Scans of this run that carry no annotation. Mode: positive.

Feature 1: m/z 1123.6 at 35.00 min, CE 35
MZ <- c(1065.7, 1066.6, 1105.6, 1067.6, 1106.7, 994.6, 1095.7, 995.7, 1107.8, 1037.5)
y <- c(999, 572, 237, 188, 181, 73, 45, 43, 43, 34)

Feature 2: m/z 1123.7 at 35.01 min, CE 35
MZ <- c(1065.7, 1066.7, 1105.6, 1067.8, 1106.7, 994.5, 1107.7, 995.6, 1095.7, 1037.6, 1038.7)
y <- c(999, 581, 236, 180, 157, 63, 43, 38, 36, 35, 31)

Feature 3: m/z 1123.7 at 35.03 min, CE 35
MZ <- c(1065.7, 1066.6, 1105.7, 1067.7, 1106.7, 994.5, 1107.7, 995.6, 1095.6)
y <- c(999, 582, 210, 182, 133, 76, 50, 45, 31)

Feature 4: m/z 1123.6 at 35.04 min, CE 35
MZ <- c(1065.6, 1066.6, 1105.7, 1067.7, 1106.7, 994.6, 1107.8, 995.6, 1095.7, 1037.7)
y <- c(999, 579, 235, 197, 136, 85, 54, 43, 31, 31)

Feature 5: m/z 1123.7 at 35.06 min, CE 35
MZ <- c(1065.7, 1066.6, 1105.6, 1067.7, 1106.6, 994.5, 1107.7, 995.6, 1095.7, 1037.6)
y <- c(999, 596, 244, 195, 160, 82, 61, 41, 32, 31)

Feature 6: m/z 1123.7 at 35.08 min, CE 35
MZ <- c(1065.6, 1066.7, 1105.7, 1067.6, 1106.6, 994.5, 1107.7, 995.6, 1095.6)
y <- c(999, 595, 188, 179, 131, 56, 51, 40, 31)

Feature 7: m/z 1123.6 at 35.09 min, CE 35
MZ <- c(1065.6, 1066.6, 1105.6, 1067.7, 1106.6, 994.5, 1107.6, 995.5, 1037.6, 1095.6, 1038.6)
y <- c(999, 613, 239, 171, 162, 74, 48, 46, 37, 36, 30)

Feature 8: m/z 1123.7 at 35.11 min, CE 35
MZ <- c(1065.6, 1066.7, 1105.7, 1067.7, 1106.7, 994.6, 1107.7, 995.6, 1037.7, 1038.7)
y <- c(999, 596, 220, 208, 152, 76, 52, 39, 32, 32)

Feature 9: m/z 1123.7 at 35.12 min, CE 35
MZ <- c(1065.6, 1066.6, 1105.6, 1067.8, 1106.7, 994.6, 1107.7, 995.6, 1037.7, 1095.6)
y <- c(999, 651, 237, 172, 166, 61, 52, 48, 39, 36)

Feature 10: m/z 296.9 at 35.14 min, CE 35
MZ <- c(147.0, 279.1, 165.0)
y <- c(999, 218, 51)

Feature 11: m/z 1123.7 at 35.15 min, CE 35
MZ <- c(1065.6, 1066.6, 1105.7, 1067.7, 1106.6, 1107.7, 994.6, 995.6, 1037.6, 1095.7, 1096.7)
y <- c(999, 679, 230, 202, 173, 73, 65, 55, 34, 33, 31)

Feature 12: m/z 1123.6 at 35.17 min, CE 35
MZ <- c(1065.7, 1066.7, 1105.7, 1067.6, 1106.7, 994.6, 1107.8, 995.6, 1037.7, 1095.6)
y <- c(999, 610, 248, 193, 157, 73, 49, 38, 37, 31)

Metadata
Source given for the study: Lotus japonicus
Instrument: LTQ-FT (Thermo Fisher Scientific)
Sample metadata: tissue: flower; ecotype: B-129; organism: Lotus japonicus
Dataset: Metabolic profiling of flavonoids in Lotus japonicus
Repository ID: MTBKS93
